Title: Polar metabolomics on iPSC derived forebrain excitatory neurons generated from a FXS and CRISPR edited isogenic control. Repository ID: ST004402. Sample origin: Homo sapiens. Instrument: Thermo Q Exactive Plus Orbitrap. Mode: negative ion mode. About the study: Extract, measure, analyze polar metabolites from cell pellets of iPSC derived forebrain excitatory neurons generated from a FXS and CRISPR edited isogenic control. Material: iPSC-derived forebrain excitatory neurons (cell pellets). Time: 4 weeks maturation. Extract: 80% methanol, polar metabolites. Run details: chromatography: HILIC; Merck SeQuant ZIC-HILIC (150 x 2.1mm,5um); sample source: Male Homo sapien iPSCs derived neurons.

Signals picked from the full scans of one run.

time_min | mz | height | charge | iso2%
3.37 | 126.940 | 2.8e5 | - | -
3.39 | 82.945 | 1.7e7 | - | -
3.39 | 116.927 | 2.6e5 | - | -
3.41 | 166.053 | 1.1e6 | 1 | -
3.41 | 130.086 | 3.5e5 | - | -
3.44 | 106.040 | 1.4e7 | 1 | -
3.44 | 83.024 | 3.3e6 | - | -
3.44 | 109.039 | 3.1e6 | - | -
3.44 | 121.051 | 1.5e6 | - | -
3.44 | 92.024 | 1.4e6 | - | -
3.44 | 82.028 | 1.2e6 | - | -
3.44 | 123.055 | 7.6e5 | - | -
3.44 | 124.050 | 7.5e5 | - | -
3.44 | 111.019 | 4.4e5 | - | -
3.44 | 117.020 | 2.7e5 | - | -
3.46 | 120.056 | 1.4e6 | - | -
3.46 | 134.035 | 1.4e6 | - | -
3.51 | 134.046 | 3.8e5 | - | -
3.53 | 76.003 | 3.0e5 | - | -
3.56 | 129.055 | 4.8e5 | - | -
3.58 | 166.053 | 1.1e6 | - | -
3.63 | 106.040 | 1.5e7 | - | -
3.63 | 91.029 | 2.1e6 | 1 | 4
3.63 | 136.051 | 1.2e6 | - | -
3.63 | 81.044 | 8.3e5 | - | -
3.63 | 117.020 | 2.8e5 | - | -
3.73 | 93.044 | 7.3e5 | - | -
3.73 | 80.964 | 4.2e5 | - | -
3.75 | 137.035 | 2.0e6 | 1 | -
3.80 | 133.991 | 4.4e5 | - | -
3.85 | 168.066 | 5.8e5 | 1 | -
3.87 | 152.001 | 2.6e5 | - | -
3.90 | 468.129 | 2.8e5 | - | -
3.94 | 106.040 | 1.4e7 | - | -
3.94 | 107.035 | 7.3e6 | - | -
3.94 | 117.020 | 2.7e5 | - | -
4.04 | 93.033 | 5.0e5 | - | -
4.07 | 166.053 | 1.2e6 | - | -
4.09 | 94.979 | 7.7e5 | - | -
4.14 | 107.035 | 7.2e6 | - | -
4.16 | 106.040 | 1.3e7 | - | -
4.16 | 132.056 | 3.8e6 | - | -
4.16 | 131.035 | 1.9e6 | - | -
4.16 | 121.051 | 1.5e6 | - | -
4.16 | 130.040 | 1.4e6 | - | -
4.16 | 138.030 | 2.6e5 | - | -
4.19 | 134.046 | 3.7e5 | - | -
4.23 | 92.974 | 1.6e6 | - | -
4.23 | 166.053 | 1.2e6 | - | -
4.28 | 92.974 | 5.4e6 | - | -
4.33 | 134.046 | 3.8e5 | - | -
4.35 | 94.971 | 4.8e6 | - | -
4.35 | 110.974 | 2.8e5 | - | -
4.38 | 107.035 | 5.4e6 | - | -
4.38 | 220.101 | 3.8e5 | - | -
4.40 | 134.035 | 9.8e5 | - | -
4.40 | 82.040 | 6.3e5 | - | -
4.40 | 93.977 | 3.4e5 | - | -
4.45 | 92.974 | 1.4e7 | - | -
4.48 | 91.029 | 1.4e6 | - | -
4.48 | 166.053 | 1.1e6 | - | -
4.48 | 110.974 | 8.8e5 | - | -
4.52 | 114.055 | 1.2e6 | 1 | -
4.52 | 75.007 | 8.2e5 | - | -
4.55 | 106.040 | 8.5e6 | - | -
4.57 | 88.039 | 2.9e5 | - | -
4.60 | 218.103 | 1.2e7 | 1 | 1
4.60 | 437.214 | 5.0e5 | 1 | 2
4.60 | 134.046 | 3.2e5 | - | -
4.64 | 134.035 | 9.1e5 | - | -
4.69 | 106.040 | 1.1e7 | - | -
4.74 | 166.053 | 1.0e6 | - | -
4.74 | 82.953 | 6.1e5 | - | -
4.91 | 166.053 | 9.7e5 | - | -
4.98 | 164.071 | 2.0e7 | 1 | -
4.98 | 94.989 | 2.0e6 | - | -
4.98 | 147.044 | 8.8e5 | 1 | -
4.98 | 169.097 | 3.1e5 | - | -
4.98 | 351.133 | 4.5e5 | - | -
5.15 | 89.023 | 2.3e6 | - | -
5.17 | 106.040 | 1.0e7 | - | -
5.17 | 91.029 | 1.4e6 | - | -
5.17 | 121.051 | 1.2e6 | - | -
5.17 | 148.051 | 1.0e6 | - | -
5.20 | 160.061 | 4.9e5 | 1 | -
5.24 | 89.023 | 5.9e6 | - | -
5.24 | 94.979 | 1.2e6 | - | -
5.24 | 166.053 | 1.1e6 | - | -
5.24 | 134.046 | 3.5e5 | - | -
5.34 | 89.023 | 7.2e6 | 1 | -
5.39 | 89.023 | 5.7e6 | - | -
5.41 | 130.086 | 2.7e6 | - | -
5.44 | 146.965 | 2.1e6 | - | -
5.46 | 209.949 | 5.8e5 | 1 | 12
5.51 | 322.069 | 4.4e5 | 1 | 4
5.51 | 281.050 | 2.6e5 | 1 | -
5.56 | 121.051 | 6.6e5 | - | -
5.56 | 134.035 | 5.7e5 | - | -
5.56 | 128.034 | 4.2e5 | - | -
5.61 | 94.003 | 2.7e5 | - | -
5.63 | 114.055 | 4.8e5 | - | -
5.63 | 152.082 | 3.7e5 | - | -
5.65 | 196.072 | 2.6e7 | 1 | -
5.65 | 106.040 | 1.1e7 | 1 | -
5.65 | 107.035 | 6.0e6 | - | -
5.65 | 91.029 | 1.4e6 | - | -
5.65 | 121.051 | 1.1e6 | - | -
5.65 | 105.045 | 8.8e5 | - | -
5.65 | 110.071 | 5.5e5 | - | -
5.65 | 117.020 | 2.7e5 | - | -
5.68 | 154.061 | 8.2e5 | - | -
5.68 | 75.007 | 3.5e5 | - | -
5.68 | 197.069 | 3.0e5 | - | -
5.70 | 237.101 | 4.3e5 | - | -
5.70 | 259.073 | 4.4e5 | - | -
5.72 | 475.190 | 2.8e6 | 1 | 10
5.72 | 121.051 | 8.9e5 | - | -
5.72 | 129.037 | 2.8e5 | - | -
5.72 | 235.076 | 2.6e5 | 1 | 91
5.75 | 237.091 | 8.4e7 | 1 | 5
5.75 | 238.089 | 5.3e5 | - | -
5.75 | 79.955 | 3.6e5 | - | -
5.75 | 434.172 | 6.3e6 | 1 | 4
5.79 | 128.034 | 6.4e6 | 1 | -
5.82 | 130.086 | 2.7e7 | 1 | -
5.82 | 145.051 | 1.9e6 | - | -
5.82 | 122.975 | 7.1e5 | - | -
5.82 | 82.040 | 4.5e5 | - | -
5.84 | 89.023 | 7.9e5 | - | -
5.84 | 134.046 | 3.1e5 | - | -
5.87 | 130.040 | 8.0e5 | 1 | -
5.87 | 93.033 | 5.4e5 | - | -
5.89 | 106.040 | 8.6e6 | - | -
5.89 | 83.024 | 1.4e6 | - | -
5.94 | 148.043 | 5.6e5 | - | -
5.94 | 80.964 | 4.0e5 | - | -
5.94 | 497.173 | 1.6e6 | 1 | -
5.99 | 203.082 | 3.6e6 | 1 | -
5.99 | 91.029 | 8.2e5 | - | -
6.01 | 322.069 | 4.0e5 | 1 | 5
6.06 | 106.980 | 2.6e5 | - | -
6.11 | 146.045 | 3.6e6 | 1 | -
6.11 | 416.098 | 1.1e6 | 1 | 3
6.11 | 116.034 | 4.4e5 | - | -
6.13 | 93.044 | 3.7e5 | - | -
6.18 | 106.040 | 6.5e6 | - | -
6.18 | 137.035 | 7.7e5 | 1 | -
6.20 | 166.053 | 9.4e5 | - | -
6.27 | 166.053 | 1.1e6 | - | -
6.30 | 91.029 | 9.7e5 | - | -
6.32 | 204.089 | 5.5e5 | - | -
6.37 | 166.053 | 1.1e6 | - | -
6.49 | 106.040 | 6.9e6 | - | -
6.49 | 91.029 | 9.0e5 | - | -
6.49 | 121.051 | 7.9e5 | - | -
6.49 | 172.957 | 4.7e5 | - | -
6.56 | 114.055 | 5.2e5 | - | -
6.61 | 255.133 | 3.3e5 | 1 | -
6.64 | 145.051 | 2.6e6 | - | -
6.64 | 109.039 | 2.3e6 | - | -
6.64 | 83.024 | 1.9e6 | - | -
6.64 | 91.029 | 1.4e6 | - | -
6.64 | 121.051 | 1.2e6 | 1 | -
6.64 | 148.051 | 1.1e6 | - | -
6.64 | 134.035 | 1.1e6 | 1 | -
6.64 | 130.040 | 1.1e6 | - | -
6.64 | 92.024 | 9.8e5 | - | -
6.64 | 90.008 | 8.0e5 | - | -
6.64 | 81.044 | 7.8e5 | - | -
6.64 | 105.045 | 7.4e5 | - | -
6.64 | 147.067 | 6.2e5 | - | -
6.64 | 107.043 | 5.6e5 | - | -
6.64 | 124.050 | 5.6e5 | - | -
6.64 | 82.040 | 5.0e5 | - | -
6.64 | 184.062 | 3.5e5 | - | -
6.64 | 99.019 | 3.3e5 | - | -
6.64 | 225.089 | 3.2e5 | - | -
6.64 | 117.020 | 2.9e5 | - | -
6.64 | 94.003 | 2.7e5 | - | -
6.66 | 116.070 | 1.6e7 | 1 | -
6.76 | 106.040 | 6.9e6 | - | -
6.76 | 134.035 | 6.3e5 | - | -
6.80 | 251.101 | 2.5e5 | - | -
6.85 | 76.969 | 6.5e5 | - | -
6.85 | 169.097 | 3.4e5 | - | -
6.88 | 134.046 | 3.5e5 | - | -
6.90 | 237.124 | 6.9e5 | 1 | -
6.92 | 114.055 | 2.8e7 | 1 | -
6.92 | 94.979 | 2.4e6 | - | -
6.92 | 109.039 | 1.5e6 | - | -
6.92 | 83.024 | 1.1e6 | - | -
6.92 | 91.029 | 8.9e5 | - | -
6.92 | 121.051 | 8.3e5 | - | -
6.97 | 180.066 | 2.6e6 | 1 | -
7.00 | 202.048 | 3.5e5 | 1 | -
7.04 | 216.099 | 1.6e6 | 1 | -
7.04 | 170.996 | 1.1e6 | 1 | -
7.16 | 135.029 | 1.2e6 | - | -
7.16 | 83.024 | 7.4e5 | - | -
7.16 | 91.029 | 6.9e5 | - | -
